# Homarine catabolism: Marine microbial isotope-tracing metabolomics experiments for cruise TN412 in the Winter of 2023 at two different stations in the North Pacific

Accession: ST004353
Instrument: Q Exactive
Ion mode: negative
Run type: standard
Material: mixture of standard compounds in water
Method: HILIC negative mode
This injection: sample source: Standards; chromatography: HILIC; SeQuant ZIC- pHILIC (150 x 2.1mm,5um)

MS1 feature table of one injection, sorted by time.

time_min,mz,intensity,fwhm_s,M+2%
0.06,123.044,6.3e4,5,-
0.07,112.998,2.0e5,4,-
0.07,99.008,1.6e5,6,-
0.07,148.015,1.5e5,6,-
0.07,135.044,1.2e5,4,-
0.07,68.996,1.1e5,4,-
0.07,111.044,6.7e4,4,-
0.09,115.039,1.9e5,5,-
0.09,95.979,1.4e5,4,-
0.09,113.023,1.0e5,6,-
0.09,101.982,7.6e4,7,-
0.09,123.008,6.3e4,7,-
0.12,116.933,8.0e4,25,-
0.14,114.935,1.7e5,17,-
0.17,118.917,4.0e4,4,-
0.19,325.185,5.6e4,10,-
0.22,61.115,1.7e5,19,-
0.22,313.909,4.0e4,7,-
0.23,61.027,8.5e4,11,-
0.23,171.102,4.0e4,24,-
0.23,157.011,3.6e4,6,-
0.23,107.049,3.0e4,10,-
0.25,311.169,6.0e4,17,-
0.27,206.163,4.0e4,39,-
0.27,250.036,3.4e4,14,-
0.30,166.957,7.3e4,50,-
0.30,61.027,7.2e4,20,-
0.31,95.975,5.8e4,10,-
0.33,162.959,2.0e5,70,-
0.35,294.904,1.8e5,46,-
0.35,144.975,7.8e4,9,-
0.35,283.629,4.7e4,51,-
0.38,122.966,1.9e5,57,-
0.38,61.004,7.0e4,7,-
0.39,334.897,1.2e5,44,-
0.41,123.901,5.7e4,32,-
0.41,440.861,4.7e4,36,-
0.41,103.998,2.9e4,7,-
0.44,117.091,1.3e5,56,-
0.44,313.910,4.7e4,17,-
0.47,273.917,4.5e4,10,-
0.49,74.024,3.5e4,11,-
0.50,400.868,1.0e5,41,-
0.53,82.960,4.1e4,18,-
0.55,281.249,4.2e4,6,-
0.55,250.036,4.1e4,15,-
0.56,227.092,3.5e4,6,-
0.59,115.003,4.0e4,8,-
0.61,212.132,7.3e4,51,-
0.62,103.998,4.8e4,12,-
0.62,325.185,3.9e4,10,-
0.62,99.044,3.7e4,13,-
0.62,157.086,3.4e4,7,-
0.62,107.049,2.8e4,11,-
0.64,96.008,2.9e4,17,-
0.65,96.976,4.3e4,28,-
0.68,207.945,3.8e4,9,-
0.70,61.027,8.5e4,15,-
0.70,473.283,6.1e4,43,-
0.71,141.000,1.2e5,16,-
0.75,123.901,3.8e4,14,-
0.81,204.913,4.9e4,14,-
0.82,157.086,3.9e4,16,-
0.84,116.933,4.2e4,8,-
0.85,312.011,9.0e4,101,-
0.88,61.010,4.9e4,5,-
0.88,145.122,3.0e4,12,-
0.91,227.074,3.6e4,5,-
0.93,141.000,1.3e5,12,-
0.93,377.983,6.9e4,57,-
0.93,107.049,3.6e4,8,-
0.99,157.011,4.0e4,9,-
1.04,61.017,2.0e5,8,-
1.04,61.036,7.6e4,21,-
1.04,227.069,3.2e4,6,-
1.05,151.039,4.3e4,26,-
1.05,123.964,2.9e4,4,-
1.07,96.976,4.3e4,15,-
1.08,61.027,8.7e4,41,-
1.08,111.019,4.3e4,19,-
1.08,157.086,3.3e4,9,-
1.08,95.975,3.0e4,6,-
1.10,281.249,3.5e4,8,-
1.11,325.184,4.4e4,18,-
1.13,115.003,4.5e4,11,-
1.14,135.035,3.6e4,6,-
1.17,123.901,4.5e4,12,-
1.19,107.035,7.2e4,5,-
1.20,145.122,4.1e4,11,-
1.20,171.102,3.2e4,9,-
1.22,87.008,4.6e4,25,-
1.24,212.238,4.1e4,5,-
1.25,61.011,4.3e4,4,-
1.28,129.055,5.0e4,44,-
1.33,300.939,3.2e4,5,-
1.33,223.028,2.7e4,6,-
1.34,171.102,3.6e4,8,-
1.36,283.629,5.2e4,16,-
1.36,96.959,4.6e4,11,-
1.36,61.010,4.4e4,15,-
1.37,206.163,5.0e4,28,-
1.37,107.049,2.6e4,5,-
1.39,141.000,1.4e5,35,-
1.39,239.067,1.2e5,10,-
1.39,311.169,4.5e4,9,-
1.39,115.003,4.0e4,17,-
1.39,135.035,3.4e4,5,-
1.40,96.008,3.6e4,10,-
1.42,83.024,2.0e5,5,-
1.42,109.040,1.0e5,6,-
1.42,239.060,8.9e4,16,-
1.42,212.131,7.5e4,55,-
1.43,107.035,1.3e5,3,-
1.43,82.040,8.6e4,6,-
1.43,61.036,7.3e4,14,-
1.46,336.328,1.1e5,93,-
1.48,144.975,3.1e4,18,-
1.50,151.039,4.9e4,37,-
1.50,116.933,4.7e4,18,-
1.50,227.051,3.9e4,6,-
1.51,235.121,1.5e5,123,-
1.51,227.202,5.8e4,72,-
1.53,223.028,5.9e4,10,-
1.53,299.026,4.8e4,8,-
1.57,111.019,5.2e4,26,-
1.57,123.901,3.2e4,10,-
1.59,171.138,9.2e4,15,-
1.59,61.004,7.5e4,20,-
1.60,272.019,9.7e4,34,-
1.60,325.185,4.4e4,17,-
1.60,124.015,3.8e4,10,-
1.60,93.017,3.4e4,5,-
1.62,166.040,7.2e4,6,-
1.63,61.027,9.1e4,38,-
1.63,167.037,4.7e4,6,-
1.65,149.009,8.8e4,9,-
1.66,239.140,1.1e5,63,-
1.68,114.935,1.0e5,121,-
1.68,473.283,5.9e4,91,-
1.69,141.000,1.4e5,12,-
1.69,71.013,4.5e4,14,-
1.69,61.010,4.2e4,5,-
1.69,116.933,4.0e4,10,-
1.69,206.163,3.9e4,17,-
1.71,153.019,1.1e5,9,-
1.71,61.036,7.2e4,34,-
1.71,95.979,5.8e4,19,-
1.72,334.896,4.9e4,11,-
1.75,147.084,1.6e5,8,-
1.75,227.042,3.3e4,13,-
1.77,80.916,3.2e4,6,-
1.77,99.044,2.6e4,11,-
1.80,96.976,3.1e4,6,-
1.82,123.901,5.1e4,12,-
1.82,82.960,4.7e4,8,-
1.85,101.980,4.0e4,9,-
1.86,225.007,4.2e4,8,-
1.89,95.975,3.7e4,8,-
1.91,221.154,6.3e4,117,-
1.91,250.037,3.4e4,5,-
1.94,145.122,4.7e4,11,-
1.94,115.003,4.2e4,17,-
1.98,116.933,3.8e4,6,-
2.00,129.091,1.2e5,10,-
2.01,107.035,1.3e5,7,-
2.01,91.029,7.5e4,13,-
2.01,311.169,5.4e4,32,-
2.01,212.134,5.2e4,7,-
2.01,212.876,4.3e4,9,-
2.01,171.066,2.3e4,10,-
2.03,206.163,4.6e4,16,-
2.04,283.629,5.7e4,25,-
2.07,71.013,5.8e4,9,-
2.07,61.005,5.1e4,13,-
2.07,157.012,4.6e4,11,-
2.07,227.039,3.7e4,7,-
2.09,129.055,5.6e4,49,-
2.09,82.960,5.1e4,12,-
2.12,212.017,7.4e4,138,-
2.12,325.185,4.7e4,16,-
2.14,536.267,1.8e5,17,-
2.17,725.373,5.1e4,9,-
2.20,154.087,8.8e4,12,-
2.20,212.132,7.6e4,71,-
2.20,71.013,5.5e4,25,-
2.21,517.285,1.3e5,12,-
2.23,212.876,5.2e4,13,-
2.24,74.990,9.1e4,9,-
2.24,82.040,7.3e4,10,-
2.24,537.270,5.2e4,18,-
2.26,171.011,1.5e5,5,-
2.27,89.023,9.0e4,16,-
2.27,241.073,8.8e4,7,-
2.27,96.008,3.4e4,19,-
2.29,135.044,1.8e5,3,-
2.29,79.956,4.7e4,25,-
2.32,61.027,9.8e4,16,-
2.33,165.040,5.1e4,6,-
2.33,143.070,3.8e4,8,-
2.35,94.992,1.1e5,14,-
2.36,170.082,3.5e4,5,-
2.38,61.002,1.7e5,5,-
2.43,122.967,9.0e4,57,-
2.46,61.017,1.8e5,5,-
2.46,272.019,8.5e4,58,-
2.47,312.011,9.4e4,49,-
2.47,227.058,2.9e4,6,-
2.49,166.957,6.1e4,29,-
2.50,202.072,5.0e4,10,-
2.52,61.027,9.9e4,19,-
2.53,141.000,1.6e5,52,-
2.53,107.035,1.1e5,15,-
2.53,132.056,1.0e5,5,-
2.53,61.004,6.9e4,24,-
2.53,283.629,5.1e4,32,-
2.53,158.016,3.3e4,8,-
2.55,109.040,1.3e5,10,-
2.58,377.983,4.7e4,10,-
2.58,115.003,4.4e4,5,-
2.59,228.932,8.9e4,37,-
2.59,212.017,7.9e4,69,-
2.59,355.098,4.8e4,19,-
2.63,96.959,3.5e4,9,-
2.64,112.984,1.2e5,19,-
2.64,132.056,5.5e4,5,-
2.64,111.019,4.9e4,21,-
2.66,162.959,9.0e4,37,-
2.66,129.055,4.5e4,19,-
2.67,87.008,5.2e4,77,-
2.67,82.029,3.4e4,6,-
2.69,206.046,1.2e5,60,-
2.69,61.027,9.7e4,22,-
2.69,181.050,3.5e4,6,-
2.73,135.035,4.1e4,11,-
2.75,124.025,3.1e4,8,-
2.76,121.040,1.2e5,17,-
2.78,152.997,5.9e4,22,-
2.78,227.202,4.7e4,24,-
2.79,91.029,8.6e4,7,-
2.82,188.939,1.1e5,34,-
2.82,172.957,4.2e4,6,-
2.84,146.965,1.9e5,54,-
2.84,88.039,6.2e4,41,-
2.85,116.933,5.3e4,48,-
2.85,90.970,2.4e4,8,-
2.87,123.901,5.7e4,38,-
2.88,339.904,8.4e4,60,-
2.88,101.980,4.8e4,9,-
2.88,165.040,4.1e4,12,-
2.90,337.906,1.8e5,50,-
2.90,166.957,6.5e4,5,-
2.90,115.003,3.1e4,7,-
2.91,169.013,1.6e5,9,-
2.93,114.935,1.1e5,34,-
2.93,133.032,3.1e4,12,-
2.95,86.024,5.4e4,6,-
2.96,212.238,3.4e4,4,-
2.98,129.055,4.3e4,13,-
2.98,227.020,3.7e4,17,-
2.99,61.005,5.5e4,12,-
2.99,151.039,4.1e4,21,-
3.01,94.992,4.3e4,27,-
3.04,311.169,5.9e4,23,-
3.07,61.998,1.1e5,22,-
3.07,61.027,7.7e4,8,-
3.08,109.040,6.6e4,23,-
3.10,126.038,1.4e5,14,-
3.10,283.629,4.5e4,26,-
3.14,165.027,3.8e4,6,-
3.14,124.029,2.7e4,7,-
3.16,251.032,5.2e4,51,-
3.16,250.036,5.2e4,54,-
3.16,515.288,3.9e4,14,-
3.17,157.011,4.6e4,13,-
3.17,325.184,4.2e4,22,-
3.24,61.004,6.5e4,19,-
3.24,123.901,3.7e4,10,-
3.24,117.018,3.2e4,5,-
3.25,114.935,9.7e4,7,-
3.27,156.029,5.8e4,30,-
3.27,221.154,5.6e4,63,-
3.31,87.008,4.9e4,36,-
3.31,80.916,3.2e4,7,-
3.37,151.039,4.5e4,18,-
3.40,153.981,1.3e5,14,-
3.40,100.039,3.9e4,9,-
3.43,163.004,8.2e4,22,-
3.43,117.018,5.0e4,5,-
3.45,334.100,1.5e5,21,-
3.45,124.010,1.2e5,17,-
3.45,61.004,8.0e4,9,-
3.45,487.158,4.9e4,7,-
3.46,84.008,1.0e5,21,-
3.46,61.027,9.3e4,14,-
3.46,212.876,5.8e4,142,-
3.46,94.992,3.9e4,10,-
3.48,212.132,7.9e4,160,-
3.49,91.029,4.0e4,10,-
3.49,206.163,3.8e4,5,-
3.51,81.952,5.0e4,14,-
3.52,132.031,5.6e4,11,-
3.54,100.076,4.7e4,9,-
3.55,284.268,1.6e5,81,-
3.55,165.040,3.3e4,12,-
3.57,141.000,1.4e5,61,-
3.57,137.940,1.4e5,129,-
3.58,149.059,1.5e5,19,-
3.58,122.967,4.0e4,6,-
3.61,207.989,8.3e4,27,-
3.61,312.056,6.3e4,27,-
3.61,311.169,5.6e4,28,-
3.63,268.969,4.2e4,7,-
3.63,206.163,3.6e4,23,-
3.64,61.036,6.8e4,14,-
3.64,227.008,4.0e4,10,-
3.66,221.154,5.8e4,33,-
3.67,132.056,1.1e5,10,-
3.67,117.018,3.8e4,16,-
3.69,206.046,6.8e4,21,-
3.70,87.008,4.1e4,6,-
3.72,146.965,1.4e5,16,-
3.72,61.005,8.4e4,37,-
3.72,95.975,6.0e4,47,-
3.72,123.055,5.9e4,8,-
3.72,100.039,5.8e4,5,-
3.72,283.629,5.8e4,25,-
3.73,61.027,1.0e5,8,-
3.73,228.070,6.1e4,68,-
3.73,162.959,5.4e4,15,-
3.73,188.939,5.2e4,16,-
3.73,157.011,5.1e4,17,-
3.75,210.059,2.0e5,26,-
3.76,109.040,1.6e5,7,-
3.76,91.029,1.2e5,5,-
3.76,82.029,9.2e4,6,-
3.76,82.040,6.0e4,9,-
3.76,92.024,6.0e4,10,-
3.76,111.019,5.7e4,12,-
3.76,71.013,4.9e4,5,-
3.76,172.957,4.7e4,11,-
3.78,212.017,8.3e4,259,-
3.78,94.992,4.2e4,20,-
3.84,124.035,2.9e4,9,-
3.89,311.169,5.7e4,39,-
3.89,129.055,4.8e4,20,-
3.90,325.184,4.3e4,10,-
3.95,227.202,4.0e4,13,-
3.96,107.035,1.9e5,7,-
3.96,82.040,1.8e5,7,-
3.96,117.018,5.2e4,18,-
3.96,87.008,4.4e4,14,-
3.98,352.057,9.3e4,11,-
3.98,82.960,6.8e4,33,-
3.98,151.039,3.8e4,10,-
3.99,304.927,1.7e5,8,-
3.99,141.967,1.1e5,9,-
3.99,202.943,7.3e4,7,-
3.99,100.076,5.4e4,11,-
3.99,116.933,5.3e4,13,-
4.01,61.002,1.9e5,7,-
4.04,74.024,1.4e5,23,-
4.04,225.946,9.8e4,15,-
4.04,283.638,6.9e4,1492,-
4.06,171.138,7.3e4,42,-
4.07,115.003,3.8e4,39,-
4.10,136.990,8.3e4,9,-
4.10,124.036,3.6e4,14,-
4.10,135.035,3.1e4,10,-
4.12,141.000,1.9e5,45,-
4.15,146.965,1.3e5,47,-
4.15,151.012,8.4e4,7,-
4.15,112.016,5.3e4,6,-
4.20,87.008,4.8e4,13,-
4.21,116.933,5.2e4,47,-
4.21,153.981,4.4e4,9,-
4.24,129.055,4.1e4,22,-
4.26,312.011,4.2e4,9,-
4.27,154.087,6.4e4,87,-
4.27,154.946,4.2e4,15,-
4.27,171.102,3.4e4,7,-
4.29,250.036,5.0e4,40,-
4.29,325.184,3.3e4,11,-
4.32,227.001,3.1e4,11,-
4.33,109.040,1.9e5,4,-
4.33,188.056,4.4e4,13,-
4.35,107.035,1.6e5,6,-
4.35,82.040,1.0e5,7,-
4.35,293.176,1.0e5,61,-
4.35,132.056,9.9e4,7,-
4.35,92.024,8.9e4,7,-
4.39,101.060,1.4e5,48,-
4.39,228.932,5.9e4,17,-
4.39,377.142,3.4e4,11,-
4.41,61.036,7.5e4,15,-
4.41,283.629,4.9e4,28,-
4.41,143.070,3.9e4,7,-
4.44,61.027,9.9e4,19,-
4.44,188.939,7.4e4,50,-
4.44,312.012,5.5e4,29,-
4.44,325.185,4.1e4,10,-
